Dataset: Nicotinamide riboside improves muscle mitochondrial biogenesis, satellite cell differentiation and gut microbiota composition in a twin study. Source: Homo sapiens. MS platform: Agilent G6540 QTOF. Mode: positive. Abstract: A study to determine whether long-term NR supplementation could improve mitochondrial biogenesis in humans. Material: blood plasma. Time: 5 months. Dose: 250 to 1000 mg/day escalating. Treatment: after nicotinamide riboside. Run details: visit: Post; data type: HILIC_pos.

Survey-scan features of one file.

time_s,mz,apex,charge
27,622.308,5.4e4,1
27,208.170,4.1e4,-
27,299.140,3.4e4,1
27,714.369,2.2e4,1
27,742.400,1.7e4,1
27,369.351,1.3e4,-
27,254.212,1.2e4,-
27,399.251,1.1e4,-
27,547.160,1.0e4,-
27,191.143,9.7e3,-
27,401.340,9.5e3,-
27,368.316,9.5e3,-
27,256.227,9.4e3,1
27,561.486,9.4e3,1
27,173.133,7.2e3,-
27,694.329,7.1e3,-
27,728.385,7.0e3,1
27,242.176,7.0e3,-
27,424.282,6.6e3,-
27,214.181,6.2e3,-
27,639.190,5.7e3,-
27,211.169,5.5e3,-
27,193.159,5.1e3,-
27,718.400,5.1e3,-
27,896.295,4.7e3,-
27,342.192,4.0e3,-
27,366.372,3.8e3,-
27,175.148,3.8e3,-
27,870.433,3.1e3,-
27,602.331,2.6e3,-
27,466.243,2.6e3,-
27,385.347,2.3e3,-
28,568.297,2.8e6,1
28,640.318,1.5e5,1
28,584.264,9.0e4,-
28,816.423,8.3e4,1
28,392.192,7.3e4,1
28,577.483,5.0e4,1
28,281.248,4.6e4,1
28,177.055,3.2e4,1
28,223.097,2.7e4,1
28,299.258,2.6e4,1
28,579.497,2.3e4,1
28,595.495,2.2e4,1
28,198.185,2.1e4,1
28,575.467,2.0e4,1
28,589.226,1.6e4,-
28,436.218,1.6e4,-
28,336.325,1.5e4,1
28,279.232,1.4e4,-
28,380.337,1.1e4,1
28,573.253,1.1e4,-
28,464.212,1.1e4,-
28,149.023,9.3e3,-
28,524.272,9.2e3,1
28,286.144,9.1e3,-
28,386.219,8.9e3,-
28,593.478,8.5e3,-
28,619.492,8.2e3,1
28,352.321,7.7e3,-
28,597.509,7.6e3,-
28,297.243,7.5e3,1
28,452.394,7.4e3,1
28,556.298,7.4e3,-
28,354.337,6.7e3,-
28,450.234,6.6e3,-
28,635.465,6.3e3,-
28,888.445,6.3e3,-
28,596.311,6.2e3,-
28,551.271,5.9e3,-
28,99.044,5.5e3,-
28,401.268,5.5e3,-
28,475.298,5.2e3,-
28,641.547,5.2e3,1
28,523.434,4.9e3,-
28,712.339,4.6e3,-
28,591.462,4.5e3,-
28,519.406,4.3e3,1
28,557.454,4.3e3,1
28,263.238,3.6e3,-
28,303.144,3.5e3,-
28,474.272,3.1e3,-
28,347.170,2.9e3,-
28,315.253,2.5e3,-
28,541.293,2.4e3,-
28,320.171,8.0e4,1
28,415.212,2.9e4,1
28,424.363,1.6e4,1
28,468.390,1.6e4,1
28,521.420,1.2e4,1
28,295.227,9.1e3,-
28,496.419,7.3e3,1
28,496.275,6.3e3,-
28,326.305,6.0e3,-
28,367.227,5.9e3,-
28,239.129,5.6e3,-
28,158.154,5.5e3,-
28,540.445,5.4e3,1
28,698.359,5.3e3,1
28,300.290,5.0e3,-
